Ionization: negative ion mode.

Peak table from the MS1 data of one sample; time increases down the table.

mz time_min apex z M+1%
667.193 4.18 4.6e1 - -
576.147 4.18 3.1e1 2 42
917.263 4.18 8.9e0 - -
162.984 4.19 1.1e1 - -
207.036 4.19 2.4e1 - -
447.055 4.20 3.7e1 - -
1371.360 4.20 3.1e1 - -
469.994 4.20 2.4e1 - -
661.131 4.20 2.1e1 - -
351.161 4.20 1.8e1 - -
207.032 4.20 1.6e1 - -
174.887 4.20 1.0e1 - -
209.051 4.21 8.2e1 - -
164.050 4.21 3.1e1 - -
507.167 4.21 2.6e1 - -
115.006 4.21 1.7e1 - -
739.235 4.21 1.3e1 - -
551.186 4.22 7.7e1 - -
769.210 4.22 6.0e1 - -
151.041 4.22 1.5e1 - -
448.064 4.22 1.4e1 - -
178.974 4.22 1.1e1 - -
438.187 4.23 5.4e1 - -
777.273 4.23 2.8e1 - -
137.015 4.24 5.4e1 - -
134.990 4.24 1.3e1 - -
747.249 4.25 3.2e1 - -
401.182 4.25 2.1e1 - -
943.319 4.25 1.1e1 - -
103.924 4.25 1.3e1 - -
604.087 4.25 1.1e1 - -
385.118 4.27 5.2e1 - -
405.163 4.27 4.1e1 - -
477.073 4.27 2.0e1 - -
778.258 4.27 1.2e1 - -
970.195 4.28 1.9e1 - -
879.345 4.28 1.3e1 - -
968.201 4.29 5.2e1 - -
335.049 4.29 3.6e1 - -
610.167 4.29 1.6e1 - -
664.214 4.29 1.1e1 - -
437.101 4.29 7.1e0 - -
101.026 4.30 3.3e1 - -
877.320 4.30 1.3e1 - -
432.197 4.30 1.2e1 - -
602.148 4.30 3.6e1 - -
657.168 4.32 5.8e1 - -
643.242 4.32 8.1e0 - -
536.208 4.33 4.5e1 - -
813.349 4.33 1.2e1 - -
103.923 4.33 1.1e1 - -
193.058 4.33 1.0e1 - -
183.017 4.34 1.7e1 - -
267.095 4.35 6.4e1 - -
513.216 4.35 3.6e1 - -
624.171 4.35 3.3e1 - -
901.267 4.35 2.8e1 - -
102.952 4.35 2.7e1 - -
137.012 4.36 5.1e1 - -
112.988 4.36 7.2e0 - -
784.150 4.36 1.1e1 - -
740.218 4.37 7.5e1 - -
134.993 4.37 1.3e1 - -
809.155 4.37 1.0e1 - -
852.145 4.38 8.3e1 1 80
827.264 4.38 2.0e1 - -
755.611 4.38 9.1e0 - -
523.224 4.40 4.9e1 - -
563.146 4.40 3.8e1 - -
485.122 4.40 1.2e1 - -
480.106 4.41 7.1e1 - -
431.192 4.41 2.6e1 - -
206.978 4.41 1.2e1 - -
575.080 4.41 8.1e0 - -
101.941 4.41 7.1e0 - -
361.167 4.41 3.2e1 - -
145.935 4.41 1.0e1 - -
541.129 4.42 5.5e1 - -
622.148 4.42 1.2e1 - -
1021.380 4.42 7.1e0 - -
102.947 4.43 2.0e1 - -
715.258 4.43 1.7e1 - -
492.119 4.43 1.6e1 - -
329.146 4.44 8.1e1 - -
359.154 4.44 5.4e1 - -
190.931 4.44 9.1e0 - -
740.218 4.45 7.1e1 - -
419.141 4.45 6.8e1 - -
778.267 4.45 2.2e1 1 50
118.997 4.45 8.1e0 - -
102.952 4.46 2.2e1 - -
115.923 4.46 1.4e1 - -
134.990 4.46 1.0e1 - -
103.924 4.47 1.2e1 - -
720.684 4.47 1.1e1 - -
828.315 4.47 3.1e1 - -
814.327 4.48 6.1e1 - -
146.947 4.49 1.1e1 - -
557.026 4.52 8.0e1 - -
1025.290 4.52 7.2e1 - -
445.042 4.52 5.1e1 - -
751.013 4.52 2.5e1 - -
525.058 4.53 6.6e1 - -
519.033 4.53 4.8e1 - -
578.992 4.53 4.5e1 - -
463.054 4.53 4.4e1 - -
152.899 4.53 3.3e1 - -
558.014 4.53 2.2e1 - -
995.077 4.53 1.7e1 - -
484.088 4.53 1.4e1 - -
115.927 4.53 1.3e1 - -
997.315 4.53 1.2e1 - -
549.979 4.53 1.1e1 - -
128.931 4.53 8.1e0 - -
529.984 4.54 4.9e1 - -
259.017 4.54 4.9e1 - -
284.004 4.54 4.9e1 - -
532.996 4.54 3.8e1 - -
601.956 4.54 1.1e1 - -
344.911 4.55 1.2e1 - -
433.215 4.57 3.2e1 - -
473.156 4.57 2.2e1 - -
183.024 4.57 1.3e1 - -
485.116 4.58 6.2e1 - -
527.108 4.58 1.1e1 - -
612.182 4.59 8.2e0 - -
414.095 4.60 5.7e1 - -
591.175 4.60 3.2e1 - -
580.018 4.61 4.2e1 - -
681.085 4.61 3.5e1 - -
728.050 4.61 2.8e1 - -
696.086 4.61 1.8e1 - -
117.933 4.61 1.2e1 - -
1208.251 4.62 7.8e1 - -
603.610 4.62 7.4e1 - -
431.105 4.62 6.9e1 - -
693.127 4.62 4.8e1 1 48
861.318 4.62 2.3e1 - -
727.218 4.62 2.1e1 - -
683.094 4.62 2.0e1 - -
611.196 4.62 1.9e1 - -
892.696 4.62 1.7e1 - -
662.112 4.62 1.3e1 - -
1205.541 4.62 1.2e1 - -
178.979 4.62 8.4e0 - -
579.865 4.63 5.2e1 - -
674.080 4.63 4.5e1 - -
672.080 4.63 3.5e1 - -
613.132 4.63 3.2e1 - -
729.064 4.63 2.9e1 - -
749.029 4.63 1.1e1 - -
957.360 4.63 8.5e0 - -
100.933 4.63 7.1e0 - -
601.118 4.63 1.7e1 - -
719.096 4.63 1.5e1 - -
1012.253 4.63 7.1e0 - -
963.280 4.64 4.9e1 - -
959.373 4.64 4.5e1 - -
137.011 4.64 4.5e1 - -
861.334 4.64 2.9e1 - -
823.014 4.64 2.6e1 - -
383.173 4.64 1.8e1 - -
722.265 4.64 1.5e1 - -
706.080 4.65 1.9e1 - -
976.361 4.66 2.1e1 - -
908.322 4.66 2.0e1 - -
619.115 4.67 4.6e1 - -
567.197 4.67 3.5e1 - -
401.187 4.68 2.9e1 - -
729.230 4.68 1.7e1 - -
372.046 4.68 1.6e1 - -
103.921 4.68 1.5e1 - -
772.226 4.68 9.1e0 - -
153.092 4.68 9.1e0 - -
723.069 4.68 8.1e0 - -
607.173 4.69 8.0e1 - -
621.135 4.69 4.5e1 - -
345.117 4.69 1.7e1 - -
720.277 4.69 7.1e0 - -
653.210 4.71 8.1e0 - -
118.936 4.71 8.0e0 - -
100.935 4.72 7.4e0 - -
871.343 4.73 1.8e1 - -
134.993 4.74 1.3e1 - -
102.952 4.74 2.5e1 - -
492.107 4.74 1.2e1 - -
178.981 4.74 1.1e1 - -
206.977 4.75 1.8e1 - -
859.278 4.75 1.0e1 - -
780.301 4.75 9.3e0 - -
235.099 4.76 6.9e1 - -
555.227 4.76 4.0e1 - -
542.083 4.76 3.0e1 - -
977.318 4.77 3.9e1 - -
687.254 4.77 7.1e0 - -
137.012 4.79 4.9e1 - -
820.300 4.79 2.6e1 - -
556.215 4.79 1.1e1 - -
536.153 4.79 1.0e1 - -
371.126 4.79 5.0e1 - -
481.071 4.79 8.1e0 - -
486.054 4.80 7.7e1 - -
179.071 4.80 3.7e1 - -
514.207 4.80 1.1e1 - -
441.056 4.81 4.3e1 - -
907.337 4.81 2.5e1 - -
761.262 4.81 1.4e1 - -
575.109 4.81 1.3e1 - -
560.053 4.81 1.3e1 - -
387.171 4.82 7.9e1 - -
225.116 4.82 5.9e1 - -
604.060 4.82 5.3e1 - -
591.179 4.82 4.5e1 - -
635.205 4.82 4.1e1 - -
463.150 4.82 2.6e1 - -
754.228 4.83 6.6e1 1 35
584.141 4.84 4.3e1 - -
852.181 4.84 1.2e1 - -
162.985 4.85 1.3e1 - -
118.998 4.85 8.1e0 - -
102.954 4.85 1.9e1 - -
100.936 4.86 1.0e1 - -
565.193 4.87 6.3e1 - -
193.053 4.88 7.5e1 - -
155.110 4.88 3.6e1 - -
199.103 4.88 3.5e1 - -
768.040 4.89 4.0e1 - -
1253.432 4.89 3.1e1 - -
763.068 4.90 1.4e1 - -
178.070 4.90 8.0e1 - -
180.080 4.90 7.9e1 - -
533.164 4.90 5.1e1 - -
223.735 4.90 4.2e1 - -
135.048 4.90 3.4e1 - -
115.926 4.90 2.1e1 - -
1041.186 4.91 8.3e1 1 74
371.068 4.91 7.7e1 - -
764.060 4.91 5.4e1 - -
1465.157 4.91 5.0e1 1 137
696.157 4.91 5.0e1 - -
740.087 4.91 4.8e1 - -
747.059 4.91 4.7e1 - -
355.075 4.91 4.5e1 - -
741.086 4.91 4.2e1 1 71
1095.158 4.91 4.2e1 - -
832.008 4.91 3.0e1 - -
477.070 4.91 2.9e1 - -
744.115 4.91 2.5e1 - -
843.197 4.91 1.4e1 - -
1080.158 4.91 1.4e1 - -
1093.313 4.92 7.0e1 - -
342.113 4.92 6.1e1 - -
1355.302 4.92 5.2e1 - -
226.080 4.92 4.9e1 - -
699.117 4.92 4.7e1 - -
203.076 4.92 3.6e1 - -
617.067 4.92 3.5e1 - -
151.045 4.92 3.5e1 - -
1069.160 4.92 3.5e1 - -
152.051 4.92 3.3e1 - -
153.055 4.92 3.1e1 - -
778.077 4.92 3.0e1 - -
807.029 4.92 2.8e1 - -
372.051 4.92 2.3e1 - -
121.032 4.92 1.9e1 - -
667.140 4.92 1.7e1 - -
357.138 4.93 8.0e1 - -
748.069 4.93 7.8e1 1 69
402.127 4.93 7.2e1 - -
238.057 4.93 6.0e1 - -
446.126 4.93 4.9e1 - -
480.006 4.93 4.8e1 - -
206.101 4.93 2.8e1 - -
1092.148 4.93 1.9e1 - -
723.131 4.94 3.8e1 - -
823.311 4.94 3.7e1 - -
482.008 4.94 3.2e1 - -
135.015 4.94 1.8e1 - -
467.172 4.95 7.0e1 - -
753.225 4.95 6.4e1 1 45
917.246 4.95 6.1e1 - -
768.053 4.95 3.9e1 - -
770.047 4.95 2.2e1 - -
504.162 4.95 2.0e1 - -
351.162 4.96 5.8e1 - -
396.015 4.96 1.7e1 - -
403.137 4.96 1.6e1 - -
970.167 4.96 4.9e1 1 65
972.149 4.97 1.6e1 - -
1125.052 4.98 5.6e1 - -
478.086 4.98 2.6e1 - -
959.355 4.98 2.0e1 - -
727.126 4.98 1.7e1 - -
239.053 4.98 1.5e1 - -
825.321 4.98 1.4e1 - -
1069.140 4.98 1.1e1 - -
1126.074 4.99 7.5e1 1 61
1125.081 4.99 5.3e1 - -
392.999 4.99 4.7e1 - -
187.948 4.99 4.4e1 - -
1075.139 4.99 2.5e1 - -
1097.103 4.99 2.4e1 - -
779.058 4.99 2.1e1 - -
433.118 4.99 2.0e1 - -
679.648 4.99 1.0e1 - -
526.003 5.00 7.6e1 - -
803.003 5.00 4.1e1 - -
357.142 5.00 3.9e1 - -
143.954 5.00 3.9e1 - -
207.030 5.00 3.7e1 - -
402.134 5.00 3.7e1 - -
437.998 5.00 2.4e1 - -
1466.120 5.00 1.5e1 - -
372.126 5.00 1.2e1 - -
665.148 5.01 5.5e1 - -
143.958 5.01 3.6e1 - -
342.118 5.01 3.0e1 - -
743.114 5.01 2.1e1 - -
365.091 5.01 2.7e1 - -
183.021 5.02 1.8e1 - -
509.917 5.02 1.3e1 - -
137.016 5.03 5.3e1 - -
591.162 5.05 1.8e1 - -
564.187 5.06 1.3e1 - -
755.236 5.07 1.8e1 - -
117.931 5.07 1.2e1 - -
779.308 5.07 1.1e1 - -
618.108 5.07 7.5e1 1 40
807.301 5.07 2.3e1 - -
193.055 5.07 1.3e1 - -
498.164 5.08 3.3e1 - -
518.148 5.08 1.6e1 - -
389.133 5.09 7.6e1 1 27
445.128 5.09 2.9e1 - -
372.052 5.09 1.7e1 - -
183.015 5.10 1.1e1 - -
119.053 5.11 8.1e1 - -
163.041 5.11 4.4e1 - -
736.097 5.11 9.1e0 - -
189.023 5.12 2.3e1 - -
579.207 5.12 2.1e1 - -
505.132 5.12 2.0e1 - -
653.178 5.13 2.4e1 - -
532.100 5.13 2.1e1 - -
995.332 5.13 9.1e0 - -
1121.373 5.13 7.1e0 - -
469.207 5.14 6.4e1 - -
615.209 5.14 2.7e1 - -
909.374 5.14 1.5e1 - -
824.329 5.14 1.2e1 - -
791.275 5.14 1.0e1 - -
103.927 5.14 1.0e1 - -
837.265 5.14 9.1e0 - -
173.874 5.14 9.1e0 - -
137.012 5.15 4.5e1 - -
537.337 5.15 2.1e1 - -
518.134 5.15 1.3e1 - -
512.121 5.15 1.2e1 - -
190.939 5.15 9.1e0 - -
427.112 5.16 5.9e1 - -
819.238 5.17 4.1e1 1 51
673.217 5.17 6.8e0 - -
535.319 5.18 2.9e1 1 25
134.992 5.18 1.2e1 - -
799.195 5.18 9.1e0 - -
102.953 5.18 2.2e1 - -
117.933 5.18 1.2e1 - -
112.991 5.18 8.2e0 - -
102.950 5.19 2.3e1 - -
428.120 5.19 1.4e1 - -
753.231 5.20 4.6e1 1 71
533.163 5.20 3.6e1 - -
353.107 5.20 3.0e1 - -
173.879 5.20 1.3e1 - -
371.118 5.21 1.8e1 - -
115.923 5.21 1.6e1 - -
795.264 5.21 1.2e1 - -
751.180 5.22 1.1e1 - -
146.943 5.23 1.0e1 - -
100.932 5.23 9.1e0 - -
980.369 5.23 2.7e1 - -
103.925 5.23 1.3e1 - -
536.315 5.24 9.1e0 - -
790.238 5.25 3.5e1 - -
1184.354 5.25 1.3e1 - -
112.986 5.25 1.2e1 - -
100.936 5.25 1.2e1 - -
118.995 5.25 8.0e0 - -
121.031 5.26 7.2e1 - -
979.364 5.26 3.5e1 - -
183.018 5.27 1.5e1 - -
115.922 5.27 1.5e1 - -
134.990 5.27 1.3e1 - -
416.112 5.28 5.9e1 - -
731.054 5.28 2.0e1 - -
500.161 5.29 6.3e1 - -
385.160 5.29 4.7e1 - -
789.232 5.29 8.1e1 - -
947.187 5.29 7.1e1 1 36
518.019 5.29 4.1e1 - -
